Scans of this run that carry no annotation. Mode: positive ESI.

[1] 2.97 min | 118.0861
90.9749 0.40; 118.0871 1.00

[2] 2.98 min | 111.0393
87.0050 0.79; 91.0261 0.95; 93.0746 0.94; 94.0110 1.00

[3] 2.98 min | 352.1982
161.0928 0.74; 171.0965 0.77; 189.0882 0.80; 228.2074 1.00; 276.1412 0.86
288.0742 0.75; 288.1079 0.46; 292.1238 0.29; 297.1604 0.74; 309.1848 0.71
317.1573 0.91; 318.1735 0.78; 321.1021 0.74; 352.1937 0.85

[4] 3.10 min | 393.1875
120.0801 0.18; 165.1194 0.19; 167.0316 0.19; 169.0535 0.27; 177.1613 0.19
199.0601 0.22; 203.0516 0.22; 277.1894 0.26; 328.1941 0.20; 333.1575 0.21
363.2957 0.22; 375.1677 0.20; 377.3233 0.20; 393.1925 1.00

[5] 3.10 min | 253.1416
111.0440 0.62; 117.0905 0.28; 125.0317 0.42; 139.0341 0.35; 206.1225 0.48
222.0747 0.40; 234.9809 0.32; 236.1740 0.31; 237.1343 0.36; 250.0215 0.29
253.1390 1.00

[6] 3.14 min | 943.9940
180.0918 0.34; 265.1139 0.45; 292.2086 0.44; 309.3664 0.40; 361.1842 0.46
363.1402 0.81; 365.2609 0.35; 406.1114 0.52; 425.2285 0.41; 446.1068 0.39
595.7579 0.35; 604.2080 0.36; 915.2192 0.35; 943.9907 1.00

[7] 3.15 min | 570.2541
138.0653 0.40; 159.0880 0.26; 167.0719 0.48; 173.0574 0.28; 177.0889 1.00
181.0858 0.33; 193.0846 0.62; 222.1131 0.27; 227.0975 0.26; 265.0848 0.27
265.1226 0.28; 329.1671 0.34; 379.1790 0.26; 461.5642 0.28

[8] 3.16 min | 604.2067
137.0952 0.26; 167.0741 0.26; 198.0767 0.23; 245.1416 0.39; 285.0720 0.31
292.1269 0.28; 323.1462 0.43; 390.1071 0.23; 409.2340 0.27; 440.1456 0.33
441.1586 0.39; 563.1907 0.37; 588.1591 0.32; 604.2112 1.00

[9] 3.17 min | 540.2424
136.9859 0.38; 137.0603 0.54; 163.0758 1.00; 164.0786 0.33; 177.0909 0.79
181.0483 0.58; 221.1173 0.67; 309.0971 0.36; 310.0240 0.37; 313.1457 0.34
332.1622 0.51; 343.1565 0.62; 397.1790 0.35; 527.4953 0.41

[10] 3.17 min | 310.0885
101.0201 0.52; 101.0581 0.60; 113.0367 0.65; 134.0629 0.61; 209.1502 0.65
215.0913 0.69; 217.0814 0.55; 218.0726 0.93; 228.1051 0.84; 237.0177 0.59
245.0959 1.00; 276.2797 0.56; 283.0249 0.59; 293.2560 0.89

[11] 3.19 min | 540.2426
137.0650 0.43; 145.0566 0.43; 163.0762 1.00; 167.1076 0.38; 177.0909 0.39
181.0438 0.69; 207.1398 0.45; 211.0925 0.42; 221.1173 0.54; 285.0520 0.40
288.1381 0.40; 374.8788 0.40; 377.1957 0.40; 510.0187 0.42

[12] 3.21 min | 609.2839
140.0651 0.21; 184.0835 0.21; 205.0810 0.29; 217.0816 0.22; 222.0924 0.21
225.1843 0.24; 233.0743 1.00; 321.1590 0.22; 324.0906 0.21; 371.1470 0.25
395.2126 0.24; 421.1747 0.32; 476.9247 0.23; 606.2997 0.22

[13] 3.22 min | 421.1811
133.0888 0.50; 145.0591 0.53; 165.0504 0.46; 171.1381 0.60; 183.0654 0.49
187.0733 0.50; 205.0862 0.64; 233.0775 0.56; 251.1481 0.74; 277.0801 0.50
383.1493 0.70; 402.1635 1.00; 419.1737 0.50; 421.1780 0.70

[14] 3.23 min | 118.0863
79.7172 0.27; 118.0857 1.00

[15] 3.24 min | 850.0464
191.0696 0.26; 194.8834 0.25; 367.0526 0.22; 381.9557 0.22; 388.9811 0.41
434.9498 0.23; 541.9759 0.24; 563.9130 0.29; 677.9821 0.25; 808.0001 1.00
809.0291 0.25; 816.7601 0.26; 847.3344 0.26; 850.0420 0.38

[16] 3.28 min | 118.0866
118.0367 0.21; 118.0870 1.00; 118.1102 0.33; 118.2204 0.09; 118.2614 0.10
118.4821 0.09

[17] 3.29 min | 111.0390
79.0194 1.00; 88.0203 0.75; 96.0107 0.72; 99.0161 0.92

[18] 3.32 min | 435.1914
107.0471 0.40; 133.0631 0.35; 135.0824 0.18; 139.0501 0.85; 143.0667 0.20
181.0440 0.18; 187.0951 0.25; 275.0851 0.20; 288.9183 0.18; 303.1047 0.18
363.1858 0.22; 371.1394 0.25; 403.0765 0.21; 435.1940 1.00

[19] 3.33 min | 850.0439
195.0667 0.26; 288.0067 0.31; 289.0906 0.25; 321.1697 0.29; 340.9165 0.29
373.2027 0.30; 412.9911 0.25; 456.9506 0.25; 655.9528 0.25; 676.0018 0.25
784.1405 0.36; 807.9949 1.00; 809.0152 0.34; 850.0452 0.39

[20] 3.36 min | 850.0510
182.9767 0.26; 243.9450 0.35; 263.3045 0.70; 323.1823 0.27; 325.2036 0.49
333.1104 0.28; 339.9483 0.28; 354.1128 0.28; 382.0648 0.30; 536.9526 0.25
569.1942 0.28; 675.9705 0.34; 807.9989 1.00; 809.0042 0.26

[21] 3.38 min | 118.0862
91.0527 0.11; 118.0865 1.00

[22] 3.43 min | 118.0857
94.7100 0.28; 99.0063 0.18; 99.5292 0.35; 118.0877 1.00

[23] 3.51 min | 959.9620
299.0928 0.53; 412.1268 0.55; 413.2132 0.48; 453.1169 0.47; 471.1205 0.45
541.8834 0.47; 551.1783 0.45; 553.1263 0.45; 572.8613 0.55; 725.2728 0.43
881.3070 0.42; 896.7538 0.57; 957.9964 0.59; 959.9619 1.00

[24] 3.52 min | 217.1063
123.0831 0.17; 157.0485 0.29; 182.1788 0.06; 189.1127 0.56; 201.1100 0.58
201.1467 0.43; 217.1058 1.00

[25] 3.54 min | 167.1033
84.9587 0.55; 131.0691 0.45; 144.0026 0.50; 148.9759 0.63; 149.0822 0.71
151.1011 1.00; 162.0290 0.56

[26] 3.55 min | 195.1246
89.0566 1.00; 133.1003 0.20; 149.1312 0.32; 163.0363 0.51; 176.0411 0.25
177.0871 0.30; 179.0954 0.35; 195.1224 0.29

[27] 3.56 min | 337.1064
149.1288 0.74; 181.0508 0.59; 181.1953 0.68; 213.1134 0.78; 233.1195 0.60
267.1733 0.55; 278.1565 0.56; 278.9727 0.57; 281.9190 0.62; 292.9872 0.63
300.1353 0.55; 303.1979 0.68; 319.2876 0.65; 335.1815 1.00

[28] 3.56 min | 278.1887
107.0705 0.84; 149.0220 0.37; 149.0657 0.72; 161.1030 0.55; 168.0649 0.42
179.0901 0.51; 179.1566 0.27; 205.0848 0.60; 218.0932 0.60; 220.9413 0.46
225.1185 0.65; 243.1351 0.42; 278.1914 1.00

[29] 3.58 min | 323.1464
121.1061 0.16; 132.0975 0.21; 147.0868 0.15; 161.0825 0.16; 167.0664 0.13
173.1045 0.20; 245.0856 0.18; 289.1789 0.12; 299.0823 0.21; 305.2645 0.17
307.1988 0.21; 307.9972 0.20; 310.0731 0.22; 323.1466 1.00

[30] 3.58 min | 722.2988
164.0888 0.20; 181.0483 1.00; 181.1043 0.18; 182.0547 0.24; 189.0907 0.20
199.0607 0.18; 291.1628 0.19; 325.0896 0.18; 332.2363 0.21; 343.1042 0.29
344.0987 0.21; 410.1757 0.20; 468.1863 0.19; 673.2446 0.30

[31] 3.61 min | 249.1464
149.1385 0.26; 185.0882 0.32; 186.0740 0.36; 186.9210 0.26; 225.0827 0.38
233.1620 0.37; 245.0763 0.13; 249.1488 1.00

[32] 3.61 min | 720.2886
167.0716 0.47; 181.0506 1.00; 207.0710 0.54; 236.1769 0.58; 277.0303 0.41
325.0897 0.53; 352.0170 0.40; 383.0871 0.42; 395.2046 0.42; 435.2358 0.42
567.1844 0.48; 655.2296 0.62; 679.9970 0.47; 705.2292 0.41

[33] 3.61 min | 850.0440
279.0126 0.36; 371.1506 0.35; 385.0975 0.30; 386.8394 0.30; 425.1259 0.30
595.2775 0.30; 623.1262 0.30; 664.9184 0.34; 807.9982 0.87; 821.2943 0.38
833.4053 0.37; 847.2011 0.31; 850.0377 1.00; 850.0463 0.31

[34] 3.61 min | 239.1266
108.0519 0.34; 143.0833 0.60; 147.0820 1.00; 196.9843 0.74; 220.1324 0.61
229.7896 0.09

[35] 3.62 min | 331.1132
123.0500 0.30; 141.0904 0.27; 149.0583 1.00; 150.0674 0.29; 167.0741 0.27
195.0360 0.23; 209.1272 0.21; 227.1723 0.23; 267.1603 0.22; 271.1883 0.26
277.0701 0.27; 288.9485 0.26; 289.1581 0.27; 299.2509 0.27

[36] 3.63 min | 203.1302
107.0994 0.36; 121.1004 0.59; 122.1080 0.31; 132.9673 0.20; 139.1100 0.45
139.1396 0.15; 159.0278 0.20; 185.1125 0.30; 186.1174 0.23; 189.9145 0.04
203.1275 1.00

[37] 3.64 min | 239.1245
95.0857 0.68; 97.0693 0.97; 101.0622 0.86; 141.0502 0.40; 163.0744 0.73
166.1171 0.59; 195.1249 0.83; 196.9899 1.00

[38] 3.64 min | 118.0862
100.0216 0.27; 118.0881 1.00

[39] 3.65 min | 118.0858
80.9717 0.11; 101.0562 0.13; 102.1101 0.18; 118.0880 1.00

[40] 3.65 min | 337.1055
183.0143 0.25; 184.9882 0.26; 226.0801 0.46; 250.8992 0.26; 273.1102 0.28
283.1923 0.32; 303.1842 0.29; 307.1432 0.20; 312.0858 0.28; 320.1978 0.31
320.3009 0.29; 323.1928 0.24; 335.1822 0.45; 337.1082 1.00

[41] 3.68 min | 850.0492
159.1156 0.42; 207.0769 0.49; 209.0900 0.44; 403.2242 0.45; 451.9540 0.43
460.9879 0.60; 607.2036 0.41; 675.9689 0.70; 710.4922 0.40; 725.2782 0.41
808.0027 1.00; 847.4272 0.66; 847.9597 0.71; 850.0568 0.75

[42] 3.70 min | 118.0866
101.0222 0.12; 118.0868 1.00

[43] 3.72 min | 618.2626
205.0735 0.42; 219.1367 0.43; 255.1301 0.43; 283.1187 0.39; 295.1520 0.31
308.1683 0.30; 331.9502 0.41; 364.1751 0.39; 426.9109 0.32; 427.2273 0.39
447.2161 0.35; 615.2462 0.32; 616.2377 0.40; 618.2633 1.00

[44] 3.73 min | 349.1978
97.0987 0.52; 125.0983 0.58; 137.0558 0.54; 143.0738 0.55; 143.1047 0.44
146.9977 0.58; 151.0724 0.43; 267.1539 0.59; 291.0611 0.44; 313.1649 1.00
331.2081 0.47; 333.3068 0.52; 347.1479 0.48; 349.2023 0.57

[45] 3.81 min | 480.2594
107.0492 0.34; 123.1206 0.21; 131.0487 0.21; 145.0543 0.24; 173.1333 0.23
199.1555 0.21; 283.1680 1.00; 284.1738 0.24; 285.1747 0.26; 369.1772 0.24
446.1867 0.22; 452.9392 0.28; 467.9543 0.26; 480.2553 0.21

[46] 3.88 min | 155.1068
85.0272 0.22; 94.0706 0.13; 95.0840 0.25; 97.9979 0.15; 101.0621 0.14
109.0668 0.14; 109.1029 0.19; 113.0591 0.14; 119.0886 0.27; 127.1149 0.18
128.1112 0.10; 137.0949 0.19; 142.0601 0.13; 155.1085 1.00

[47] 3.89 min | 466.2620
101.0581 0.61; 121.0688 0.59; 121.1060 1.00; 123.0389 0.53; 140.0673 0.70
167.0677 0.56; 203.0768 0.59; 222.8483 0.50; 225.0826 0.50; 227.1306 0.53
265.1411 0.60; 303.2082 0.61; 413.2088 0.55; 447.8592 0.56

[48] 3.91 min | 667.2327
81.0683 0.26; 170.1018 0.17; 173.1019 0.18; 179.0741 0.20; 184.0753 0.22
221.0477 0.17; 353.1965 0.19; 408.2212 0.24; 438.2727 0.21; 440.1476 0.18
441.1506 0.24; 472.6921 0.19; 537.3437 0.20; 667.2347 1.00

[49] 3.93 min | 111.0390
77.3792 0.32; 93.0362 0.57; 98.5110 1.00

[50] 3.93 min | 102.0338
88.0222 0.76; 91.0241 0.80; 97.0282 1.00

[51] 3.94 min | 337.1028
105.0682 0.36; 120.0790 0.33; 123.0456 0.42; 125.0316 0.28; 129.0694 0.35
153.0925 0.47; 272.1582 0.37; 290.1799 0.38; 298.1823 0.34; 318.1658 0.35
321.1589 0.40; 321.2052 0.36; 335.2213 0.33; 337.1057 1.00

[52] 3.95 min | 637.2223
175.0771 0.35; 183.1407 0.27; 225.0918 0.32; 236.0701 0.33; 274.0573 0.31
280.1528 0.32; 365.1471 0.29; 421.1952 0.29; 434.1998 0.29; 440.1448 0.51
587.0175 0.30; 602.1218 0.27; 634.2319 0.32; 637.2237 1.00

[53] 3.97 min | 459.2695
108.0396 0.45; 126.1300 0.39; 133.0866 0.39; 133.8675 0.48; 154.1243 1.00
278.1899 0.37; 352.1142 0.38; 368.1696 0.50; 385.2226 0.38; 416.2675 0.70
425.2574 0.41; 427.2357 0.38; 441.2665 0.40; 459.2639 0.44

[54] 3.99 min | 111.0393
79.0194 0.46; 83.9995 0.04; 88.0229 0.77; 97.0289 1.00; 99.0162 0.38

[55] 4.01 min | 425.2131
123.0412 0.67; 132.9214 0.67; 167.1127 0.53; 199.0937 1.00; 209.0957 0.70
217.1020 0.51; 225.1056 0.94; 245.0764 0.53; 288.0302 0.51; 387.1942 0.55
396.3041 0.58; 407.2419 0.59; 417.6540 0.68; 425.2132 0.58

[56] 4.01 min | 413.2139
99.0450 0.26; 125.0939 0.28; 204.1663 0.21; 239.1325 0.22; 243.0886 0.28
269.1429 0.28; 311.1839 0.22; 314.6618 0.31; 322.2036 0.28; 328.1364 0.27
339.2227 0.21; 341.2468 0.23; 379.1984 0.22; 413.2166 1.00

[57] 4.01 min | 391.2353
125.0961 0.60; 129.0898 0.47; 197.0848 0.46; 203.1316 0.52; 205.1190 0.56
229.1784 0.46; 231.1145 0.54; 244.0598 0.46; 245.1404 0.75; 341.2065 0.47
355.2170 0.47; 373.2239 1.00; 376.4548 0.50; 380.9191 0.45

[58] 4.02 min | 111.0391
79.0194 0.87; 91.0280 0.72; 92.9806 0.63; 97.0292 1.00; 100.0296 0.71
100.9403 0.17; 111.0398 0.79

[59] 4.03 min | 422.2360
85.0669 0.58; 109.0607 0.61; 139.1117 0.66; 151.0781 0.63; 193.1638 0.66
217.1138 0.57; 217.1488 0.65; 227.1325 0.56; 236.1067 0.55; 243.1208 1.00
245.1387 0.77; 277.1397 0.54; 351.2582 0.54; 363.1895 0.56

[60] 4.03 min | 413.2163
100.0455 0.37; 139.0740 0.33; 175.1165 0.39; 210.1636 0.32; 219.1308 0.42
224.1532 0.33; 330.8754 0.33; 345.8602 0.41; 347.0998 0.40; 372.2776 0.37
379.2410 0.43; 393.2233 0.31; 395.2616 0.37; 413.2156 1.00

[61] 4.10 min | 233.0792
115.0387 0.46; 174.9009 1.00; 184.0000 0.45; 215.1236 0.32; 217.1051 0.50
217.1402 0.38; 218.8602 0.33; 221.2549 0.05

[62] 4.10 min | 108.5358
89.0079 0.46; 96.0088 0.16; 98.5113 1.00; 99.4003 0.17; 99.4558 0.08
99.6165 0.09

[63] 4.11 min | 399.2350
99.0439 0.82; 123.1207 1.00; 127.0717 0.73; 167.1359 0.66; 175.1508 0.63
199.1051 0.86; 212.2032 0.70; 239.1007 0.78; 260.1559 0.84; 266.2450 0.88
331.1938 0.60; 340.9753 0.71; 345.2025 0.71; 380.2522 0.63

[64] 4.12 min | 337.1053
127.0851 0.42; 131.0851 0.33; 133.0843 0.29; 154.0905 0.32; 178.9838 0.36
217.1138 0.36; 224.9129 0.27; 263.9759 0.28; 291.0443 0.33; 299.0035 0.35
301.1558 0.36; 307.1015 0.22; 335.2291 0.26; 337.1100 1.00

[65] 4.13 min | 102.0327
79.0156 0.49; 88.0239 0.72; 90.9427 0.12; 97.0275 1.00

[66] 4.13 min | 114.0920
82.5735 0.21; 114.0914 1.00

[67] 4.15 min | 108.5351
96.0049 0.28; 98.4690 0.53; 98.5105 1.00; 98.6072 0.23

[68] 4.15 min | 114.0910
91.5390 0.37; 114.0936 1.00

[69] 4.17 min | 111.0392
79.0194 1.00; 88.0222 0.76; 97.0243 0.98; 97.8977 0.98; 99.1052 0.50

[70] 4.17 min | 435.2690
125.0954 0.39; 157.0859 0.26; 177.0899 0.23; 189.1133 0.23; 213.1137 0.29
227.1266 0.62; 231.1204 0.78; 245.1409 1.00; 246.1348 0.23; 247.1473 0.22
261.0544 0.25; 401.2158 0.78; 433.2766 0.22; 435.2701 0.40

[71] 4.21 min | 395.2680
118.0856 1.00; 180.9626 0.28; 235.1424 0.35; 239.0852 0.32; 239.1805 0.28
265.1399 0.35; 275.2004 0.26; 278.1831 0.27; 279.1920 0.26; 327.0103 0.35
332.2111 0.33; 341.2689 0.29; 393.1674 0.25; 393.2361 0.33

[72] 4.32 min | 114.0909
79.0688 0.09; 89.2612 0.06; 89.7860 0.31; 94.0475 0.13; 114.0931 1.00

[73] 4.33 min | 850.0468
161.0321 0.28; 167.0700 0.38; 203.0656 0.29; 304.9207 0.27; 309.1251 0.27
324.9319 0.31; 351.0925 0.28; 433.2515 0.30; 473.1158 0.29; 527.2352 0.31
601.2875 0.31; 615.5714 0.32; 655.9778 0.29; 807.9875 1.00

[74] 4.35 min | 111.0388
88.0277 0.41; 90.5260 0.61; 97.0290 0.34; 98.5125 1.00; 98.6070 0.09
99.0165 0.27; 99.1744 0.18; 99.5311 0.48; 100.1986 0.11; 107.5163 0.26
108.5319 0.18; 108.8158 0.10

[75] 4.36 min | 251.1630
99.0378 0.42; 125.0938 0.41; 147.1158 0.27; 151.1163 0.50; 153.1269 0.32
210.9278 0.44; 211.1502 0.48; 215.1496 0.29; 225.2139 0.38; 232.0735 0.47
234.9320 0.38; 240.2946 0.42; 251.1605 1.00

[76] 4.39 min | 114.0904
92.0417 0.13; 114.0914 1.00

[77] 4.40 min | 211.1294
82.0234 0.66; 84.9569 0.58; 105.0314 0.75; 132.0679 0.73; 133.1002 0.59
149.0584 0.67; 151.1115 0.60; 152.9425 0.68; 171.0964 0.81; 186.9400 0.60
193.0477 0.68; 194.1375 0.64; 195.1221 1.00; 207.0653 0.68

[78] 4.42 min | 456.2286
123.1162 0.13; 125.0939 0.11; 140.0674 0.11; 145.0997 0.12; 182.0902 0.11
189.0935 0.13; 211.0943 0.20; 223.0978 0.12; 239.1270 1.00; 239.1608 0.15
243.1382 0.11; 425.2408 0.12; 454.2982 0.13; 456.2288 0.37

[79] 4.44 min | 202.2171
99.0499 0.10; 116.9658 0.03; 133.1394 0.05; 141.9538 0.06; 161.0954 0.06
165.0888 0.05; 165.1399 0.07; 167.0975 0.05; 168.0316 0.08; 172.0731 0.07
184.2086 0.13; 185.1723 0.06; 185.2210 0.07; 202.2173 1.00

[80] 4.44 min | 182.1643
97.9725 0.49; 99.0459 0.34; 113.9660 0.39; 123.0788 0.37; 127.0919 0.24
138.1309 0.39; 141.9574 0.31; 151.0652 0.32; 159.9732 1.00; 165.1118 0.32
177.9816 0.36; 182.1629 0.68

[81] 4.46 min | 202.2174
78.0487 0.03; 98.9845 0.03; 133.9595 0.02; 141.0928 0.04; 143.9908 0.03
148.0118 0.02; 155.0717 0.03; 159.9668 0.03; 177.9772 0.06; 181.0670 0.06
183.1515 0.04; 184.2073 0.04; 185.1261 0.03; 202.2166 1.00

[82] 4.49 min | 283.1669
99.0437 0.27; 107.0493 1.00; 133.0610 0.44; 135.1145 0.33; 147.1205 0.27
149.1020 0.29; 191.1024 0.40; 220.9944 0.41; 224.1351 0.28; 237.1646 0.23
265.1784 0.22; 267.1731 0.21; 279.9130 0.26; 283.1651 0.59

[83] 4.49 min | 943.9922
89.0603 0.27; 146.0350 0.24; 167.0740 0.25; 178.0486 0.26; 209.1644 0.31
233.0738 0.31; 332.0078 0.25; 386.1395 0.34; 399.1145 0.26; 552.0881 0.28
596.2086 0.29; 656.9808 0.36; 910.2094 0.33; 944.0042 1.00

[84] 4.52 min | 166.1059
85.8866 0.31; 107.0494 1.00; 135.0430 0.43; 148.0256 0.39; 149.0584 0.54
149.0851 0.52; 151.0992 0.60; 166.1093 0.75

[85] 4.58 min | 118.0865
92.0532 0.15; 118.0838 1.00

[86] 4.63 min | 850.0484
207.0654 0.23; 212.0903 0.32; 309.1848 0.28; 358.1569 0.28; 367.1328 0.26
427.2397 0.28; 439.2683 0.23; 519.3409 0.31; 543.9495 0.23; 596.1415 0.22
596.2240 0.27; 807.9998 1.00; 808.9962 0.31; 850.0363 0.65

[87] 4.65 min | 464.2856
140.0816 0.30; 188.1571 0.28; 203.1296 0.28; 241.1450 0.48; 245.1462 0.40
246.1451 0.30; 247.1410 0.29; 253.0893 0.35; 253.1411 0.31; 259.1604 0.35
383.2079 0.33; 412.2505 0.30; 429.2446 1.00; 462.3890 0.30

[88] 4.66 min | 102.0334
79.0176 0.48; 88.0213 0.51; 97.0280 1.00

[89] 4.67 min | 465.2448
82.9786 0.27; 125.0938 0.26; 133.0646 1.00; 140.9015 0.28; 245.1431 0.61
250.1094 0.27; 252.1508 0.28; 259.1492 0.27; 297.0780 0.24; 403.2639 0.35
417.8734 0.25; 429.1959 0.50; 463.2880 0.29; 465.2454 0.58

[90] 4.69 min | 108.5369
89.9613 0.38; 96.0067 0.20; 97.5164 0.54; 98.5127 1.00; 99.5133 0.46

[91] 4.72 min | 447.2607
121.0624 0.61; 125.0980 0.58; 149.0196 0.51; 150.0309 0.58; 197.1239 0.54
221.1099 0.48; 228.1323 0.55; 241.1430 0.56; 251.0031 0.46; 271.1524 0.55
299.2200 0.47; 375.9960 0.54; 381.2840 0.62; 430.2472 1.00

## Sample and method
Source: Homo sapiens
Acquired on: maXis
Study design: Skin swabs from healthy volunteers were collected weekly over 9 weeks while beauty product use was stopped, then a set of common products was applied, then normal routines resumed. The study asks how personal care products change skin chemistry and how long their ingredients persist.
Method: C18 positive ESI, maXis Q-TOF
Clinical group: healthy
Treatment: no beauty products
Material: skin swab, Foot
Time: week 1.5
Study: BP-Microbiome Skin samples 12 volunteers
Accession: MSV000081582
